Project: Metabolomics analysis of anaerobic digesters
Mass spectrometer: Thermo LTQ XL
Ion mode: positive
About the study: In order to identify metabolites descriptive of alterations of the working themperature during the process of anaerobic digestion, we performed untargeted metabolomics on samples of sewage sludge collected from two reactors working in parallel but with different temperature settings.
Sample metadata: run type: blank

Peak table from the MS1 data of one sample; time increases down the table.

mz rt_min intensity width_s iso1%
96.921 18.39 9.7e3 12 -
302.305 18.39 9.2e3 39 -
105.042 18.39 7.8e3 13 -
289.113 18.39 6.4e3 10 -
98.975 18.42 1.8e4 8 -
286.108 18.42 1.4e4 11 -
117.113 18.42 1.3e4 15 -
167.964 18.42 7.5e3 4 -
164.113 18.44 4.7e4 13 -
158.985 18.44 1.4e4 31 -
124.087 18.44 8.9e3 32 -
163.133 18.44 6.2e3 9 -
120.966 18.47 1.8e4 4 -
256.939 18.47 7.9e3 13 -
181.028 18.48 3.1e5 9 -
193.142 18.48 9.0e3 10 -
288.117 18.50 1.4e4 72 -
411.321 18.50 9.4e3 19 -
547.402 18.50 7.7e3 21 -
95.060 18.50 7.0e3 18 -
171.149 18.51 5.9e4 218 -
59.061 18.51 2.0e4 4 -
240.999 18.51 1.0e4 34 -
358.367 18.53 1.2e4 17 -
298.994 18.53 8.9e3 19 -
499.373 18.53 8.3e3 11 -
98.975 18.54 1.6e4 11 -
109.076 18.54 1.2e4 13 -
256.947 18.54 1.1e4 9 -
164.140 18.54 9.6e3 10 -
328.321 18.54 8.9e3 7 -
185.021 18.54 6.9e3 14 -
59.066 18.54 6.9e3 8 -
165.109 18.56 1.8e5 6 -
158.012 18.56 9.1e4 74 -
146.093 18.56 2.2e4 7 -
83.060 18.56 1.1e4 24 -
81.988 18.57 5.1e4 26 -
455.348 18.57 1.7e4 12 -
104.107 18.57 1.0e4 20 -
436.254 18.57 6.8e3 12 -
168.122 18.59 6.8e3 8 -
77.071 18.60 2.0e4 21 -
200.015 18.60 7.9e3 6 -
136.940 18.62 1.3e5 108 -
74.096 18.62 1.2e5 57 -
286.108 18.62 1.3e4 10 -
286.121 18.62 1.2e4 17 -
480.279 18.62 1.0e4 28 -
197.955 18.62 8.3e3 9 -
166.116 18.62 8.1e3 8 -
56.049 18.62 5.7e3 12 -
172.908 18.63 8.8e3 5 -
243.287 18.63 8.5e3 8 -
139.990 18.66 6.9e3 9 -
503.376 18.68 8.9e3 21 -
241.529 18.68 7.4e3 7 -
218.974 18.68 5.7e3 10 -
98.975 18.69 1.7e4 11 -
104.107 18.69 1.2e4 8 -
223.005 18.69 6.3e3 9 -
158.985 18.72 1.3e4 18 -
365.157 18.72 9.7e3 5 -
338.968 18.75 7.9e3 14 -
213.934 18.77 1.5e4 38 -
167.963 18.77 7.6e3 7 -
77.004 18.77 5.2e3 7 -
165.109 18.80 1.9e5 4 -
109.076 18.80 1.2e4 8 -
634.450 18.80 8.3e3 7 -
184.045 18.80 6.9e3 4 -
201.020 18.80 6.3e3 13 -
202.019 18.81 8.8e3 13 -
181.028 18.83 4.0e5 30 -
144.982 18.83 4.3e4 100 -
325.073 18.83 1.4e4 26 -
164.140 18.83 1.1e4 22 -
459.350 18.83 8.1e3 10 -
364.091 18.84 1.8e4 46 -
298.994 18.84 7.3e3 12 -
256.939 18.84 6.6e3 16 -
164.106 18.86 5.3e4 9 -
77.071 18.86 1.4e4 15 -
326.066 18.86 1.3e4 19 -
277.104 18.86 1.1e4 16 -
480.280 18.86 1.0e4 4 -
286.106 18.87 1.2e4 12 -
274.274 18.87 1.1e4 28 -
197.955 18.87 8.3e3 6 -
138.938 18.89 1.2e4 44 -
164.080 18.89 1.2e4 39 -
114.091 18.89 1.2e4 7 -
183.047 18.90 1.9e4 13 -
325.072 18.90 1.5e4 7 -
114.892 18.90 1.1e4 24 -
524.305 18.92 1.1e4 47 -
268.103 18.92 9.6e3 12 -
206.992 18.92 9.5e3 13 -
139.991 18.92 9.5e3 20 -
146.093 18.93 1.9e4 5 -
120.966 18.93 1.2e4 4 -
165.115 18.93 1.1e4 41 -
219.036 18.93 8.1e3 15 -
164.093 18.93 7.3e3 7 -
96.922 18.93 5.7e3 9 -
204.995 18.95 1.8e4 29 -
109.076 18.96 9.3e3 38 -
256.951 18.96 8.0e3 14 -
165.109 18.98 2.3e5 15 -
286.121 18.99 1.5e4 20 -
64.015 19.02 1.7e5 54 -
338.967 19.02 9.6e3 22 -
165.965 19.02 9.6e3 28 -
255.989 19.02 8.5e3 8 -
220.020 19.02 6.3e3 4 -
200.018 19.04 1.5e4 14 -
118.086 19.04 1.4e4 5 -
138.938 19.04 1.2e4 8 -
146.099 19.04 8.3e3 30 -
81.044 19.04 8.2e3 9 -
391.224 19.04 7.0e3 15 -
191.022 19.04 6.5e3 10 -
164.096 19.04 5.8e3 4 -
74.096 19.05 1.1e5 162 -
98.975 19.07 1.3e4 22 -
114.091 19.07 1.2e4 8 -
240.999 19.07 7.1e3 15 -
326.067 19.08 1.3e4 13 -
124.087 19.08 7.4e3 11 -
212.087 19.10 7.0e3 7 -
378.322 19.11 1.4e4 4 -
193.143 19.11 8.5e3 4 -
166.116 19.11 7.6e3 6 -
200.027 19.13 1.5e4 33 -
202.027 19.13 6.7e3 23 -
168.123 19.13 6.4e3 6 -
194.618 19.14 8.9e3 101 -
256.947 19.14 8.2e3 12 -
158.001 19.14 6.2e3 8 -
268.096 19.16 2.6e4 4 -
286.120 19.16 1.6e4 21 -
82.970 19.16 1.3e4 72 -
391.284 19.16 1.2e4 45 -
356.352 19.16 9.4e3 15 -
241.528 19.16 7.5e3 15 -
112.895 19.17 2.3e4 28 -
77.071 19.17 1.8e4 13 -
547.403 19.17 8.6e3 7 -
411.321 19.17 8.3e3 12 -
167.110 19.17 8.0e3 11 -
167.964 19.17 6.2e3 15 -
218.996 19.19 1.8e4 11 -
155.154 19.19 9.8e3 79 -
219.037 19.19 8.2e3 22 -
158.987 19.19 8.2e3 9 -
306.264 19.21 1.3e4 20 -
165.109 19.23 2.1e5 11 3
164.107 19.23 6.9e4 14 -
98.975 19.23 1.6e4 22 -
141.005 19.23 1.2e4 63 -
104.107 19.23 9.7e3 15 -
120.966 19.24 2.3e4 22 -
286.107 19.24 1.4e4 12 -
330.336 19.24 1.3e4 155 -
117.113 19.24 1.1e4 4 -
98.965 19.24 5.2e3 7 -
268.096 19.26 2.3e4 6 -
164.120 19.26 1.7e4 19 -
200.019 19.26 1.5e4 20 -
378.321 19.26 8.3e3 10 -
206.992 19.26 8.2e3 29 -
277.105 19.26 6.1e3 8 -
164.103 19.27 1.7e4 29 -
150.094 19.27 7.4e3 5 -
124.087 19.29 1.0e4 18 -
81.044 19.30 8.5e3 14 -
96.921 19.32 6.7e3 12 -
165.109 19.33 2.1e5 9 -
81.988 19.33 3.8e4 16 -
118.086 19.33 2.4e4 10 -
184.045 19.33 8.9e3 10 -
406.203 19.33 8.3e3 11 -
199.188 19.33 6.7e3 6 -
411.321 19.33 6.6e3 10 -
358.011 19.33 6.0e3 7 -
220.021 19.33 5.4e3 9 -
158.002 19.35 7.6e3 12 -
185.021 19.35 6.6e3 5 -
114.091 19.36 1.5e4 61 -
98.975 19.36 1.3e4 22 -
268.103 19.36 1.1e4 13 -
158.986 19.36 8.1e3 8 -
151.096 19.38 1.2e4 30 -
130.159 19.39 6.1e4 164 -
83.060 19.39 1.1e4 13 -
123.093 19.39 9.4e3 13 -
193.142 19.39 6.5e3 12 -
146.094 19.41 1.2e4 4 -
77.071 19.42 1.6e4 13 -
286.107 19.42 1.0e4 4 -
141.005 19.42 8.6e3 22 -
195.122 19.42 6.1e3 9 -
240.999 19.42 5.9e3 9 -
59.061 19.44 2.6e4 9 -
241.528 19.44 5.3e3 5 -
200.018 19.47 1.2e4 5 -
302.305 19.48 1.0e4 17 -
338.967 19.48 8.7e3 22 -
107.055 19.48 6.9e3 9 -
247.210 19.48 6.4e3 10 -
98.964 19.48 5.8e3 8 -
165.109 19.50 2.2e5 6 -
458.350 19.50 1.4e4 7 -
256.950 19.50 6.3e3 4 -
140.002 19.51 3.1e5 10 -
172.907 19.51 7.2e3 6 -
158.996 19.53 1.1e5 21 -
164.120 19.53 1.3e4 11 -
146.099 19.53 1.1e4 25 -
463.302 19.53 9.8e3 11 -
140.002 19.54 3.1e5 6 -
164.080 19.54 1.6e4 26 -
164.140 19.54 1.4e4 16 -
243.287 19.54 9.1e3 23 -
59.066 19.54 6.1e3 24 -
60.063 19.56 2.8e4 19 -
328.321 19.56 8.8e3 7 -
178.125 19.57 2.4e4 89 -
59.053 19.57 7.2e3 26 -
80.993 19.59 1.2e4 26 -
164.123 19.59 8.0e3 15 -
268.103 19.60 1.1e4 25 -
524.305 19.60 9.2e3 9 -
298.994 19.60 7.3e3 6 -
77.071 19.62 1.4e4 13 -
306.263 19.62 1.0e4 20 -
269.100 19.62 8.4e3 11 -
289.113 19.62 8.3e3 6 -
158.985 19.62 8.2e3 14 -
81.044 19.62 6.7e3 6 -
149.082 19.62 6.2e3 9 -
96.921 19.62 5.9e3 10 -
124.094 19.63 2.3e4 13 -
194.117 19.63 6.2e3 11 -
164.106 19.65 7.6e4 14 -
200.018 19.65 1.1e4 13 -
83.060 19.65 1.0e4 24 -
139.991 19.65 7.4e3 46 -
166.106 19.66 1.5e5 222 -
124.086 19.66 1.1e4 13 -
277.105 19.66 1.0e4 26 -
184.045 19.66 9.9e3 7 -
193.143 19.68 7.5e3 13 -
64.015 19.69 1.4e5 18 -
123.090 19.69 1.4e4 19 -
69.044 19.69 8.2e3 24 -
59.059 19.71 3.8e4 7 -
77.071 19.71 1.6e4 4 -
150.094 19.71 1.1e4 29 -
172.152 19.71 9.4e3 15 -
158.996 19.72 8.2e4 47 -
153.090 19.72 1.3e4 24 -
256.952 19.72 9.5e3 12 -
112.895 19.74 3.3e4 6 -
286.120 19.74 1.7e4 27 -
286.107 19.74 1.3e4 13 -
200.027 19.74 1.2e4 30 -
164.106 19.75 6.4e4 12 -
268.097 19.75 2.1e4 14 -
321.131 19.75 7.3e3 17 -
139.989 19.75 6.8e3 32 -
77.004 19.75 6.1e3 5 -
81.988 19.77 3.1e4 35 -
370.295 19.77 1.8e4 8 -
138.938 19.77 1.3e4 36 -
411.321 19.77 9.3e3 14 -
117.113 19.78 1.4e4 12 -
286.106 19.80 1.4e4 55 -
143.994 19.80 7.2e3 16 -
98.975 19.81 1.2e4 24 -
59.062 19.81 1.1e4 5 -
140.002 19.83 2.7e5 3 -
165.109 19.83 2.5e5 9 -
114.091 19.83 1.7e4 13 -
158.985 19.83 1.2e4 14 -
378.321 19.83 1.0e4 11 -
165.965 19.84 1.0e4 9 -
463.302 19.84 9.0e3 23 -
240.999 19.86 5.6e3 12 -
95.060 19.87 9.6e3 10 -
325.073 19.89 2.1e4 12 -
166.112 19.89 1.6e4 49 -
184.045 19.89 8.3e3 4 -
195.122 19.89 7.6e3 12 -
219.498 19.89 6.0e3 12 -
308.095 19.90 2.6e4 4 -
146.093 19.90 2.5e4 6 -
112.896 19.90 1.9e4 21 -
124.095 19.90 1.8e4 18 -
204.141 19.90 1.4e4 35 -
524.306 19.90 1.2e4 66 -
56.049 19.90 6.9e3 23 -
267.172 19.92 1.0e4 42 -
207.159 19.92 8.6e3 23 -
212.086 19.92 8.1e3 20 -
364.092 19.93 1.3e4 4 -
338.968 19.93 7.5e3 14 -
181.028 19.95 3.0e5 117 -
165.109 19.95 2.4e5 4 -
183.047 19.95 1.3e4 45 -
507.328 19.95 9.5e3 13 -
202.027 19.96 6.5e3 4 -
80.993 19.98 1.1e4 17 -
193.143 19.98 8.3e3 12 -
178.125 19.99 2.1e4 21 -
158.984 19.99 8.3e3 11 -
109.076 20.01 8.8e3 18 -
164.123 20.01 7.9e3 5 -
256.951 20.01 7.6e3 11 -
158.986 20.01 7.2e3 11 -
165.109 20.02 2.3e5 8 -
150.094 20.02 2.0e4 4 -
326.067 20.02 1.0e4 17 -
199.180 20.02 9.9e3 32 -
212.086 20.02 7.1e3 5 -
268.097 20.07 2.2e4 8 -
222.004 20.07 9.7e3 9 -
198.950 20.07 7.1e3 22 -
286.108 20.08 1.6e4 4 -
81.044 20.08 1.2e4 15 -
200.019 20.08 1.2e4 7 -
194.117 20.08 1.1e4 23 -
191.022 20.08 5.4e3 8 -
164.113 20.10 6.1e4 35 -
164.106 20.11 5.0e4 18 -
118.086 20.11 2.6e4 13 -
287.117 20.13 1.0e5 160 -
88.075 20.13 5.9e4 53 -
326.067 20.13 1.1e4 20 -
503.376 20.13 9.7e3 76 -
406.203 20.14 1.2e4 29 -
184.045 20.14 8.2e3 24 -
61.047 20.14 7.5e3 10 -
139.991 20.14 6.4e3 12 -
178.125 20.16 2.4e4 34 -
167.110 20.16 1.1e4 15 -
218.996 20.16 1.1e4 17 -
480.280 20.16 1.0e4 19 -
268.101 20.17 8.6e3 7 -
321.131 20.17 6.5e3 20 -
64.015 20.19 1.2e5 30 -
98.975 20.19 1.2e4 14 -
124.086 20.19 9.2e3 31 -
463.302 20.23 8.1e3 6 -
114.893 20.23 6.9e3 12 -
117.114 20.25 1.5e4 10 -
507.328 20.25 8.3e3 19 -
95.060 20.25 6.7e3 13 -
104.107 20.28 1.2e4 24 -
289.113 20.28 7.6e3 14 -
164.089 20.28 7.2e3 6 -
328.321 20.29 8.8e3 19 -
109.076 20.29 7.9e3 16 -
326.066 20.31 2.0e4 7 -
325.073 20.31 1.7e4 31 -
164.140 20.31 1.4e4 8 -
168.122 20.31 6.7e3 5 -
286.121 20.32 1.3e4 28 -
120.966 20.32 1.2e4 14 -
158.986 20.32 8.3e3 11 -
459.351 20.32 7.9e3 23 -
59.047 20.34 6.7e3 21 -
286.120 20.37 1.5e4 34 -
77.004 20.37 5.5e3 9 -
277.104 20.40 8.9e3 28 -
165.109 20.41 2.7e5 23 -
164.123 20.41 7.8e3 7 -
480.280 20.41 5.9e3 7 -
164.140 20.43 1.6e4 13 -
164.080 20.43 1.5e4 31 -
204.995 20.43 1.1e4 87 -
411.322 20.43 1.0e4 17 -
195.122 20.43 8.0e3 22 -
503.334 20.43 7.4e3 5 -
59.053 20.43 7.3e3 24 -
130.058 20.43 6.8e3 12 -
98.975 20.46 1.1e4 21 -
302.305 20.46 9.7e3 45 -
399.999 20.46 8.1e3 14 -
199.188 20.46 6.9e3 13 -
114.091 20.47 1.5e4 14 -
287.117 20.49 1.0e5 30 14
463.301 20.49 1.2e4 4 -
419.277 20.49 1.1e4 14 -
114.893 20.49 1.1e4 84 -
124.087 20.49 9.9e3 19 -
151.096 20.50 9.9e3 50 -
207.159 20.50 6.3e3 10 -
194.618 20.50 6.2e3 30 -
105.042 20.50 6.0e3 9 -
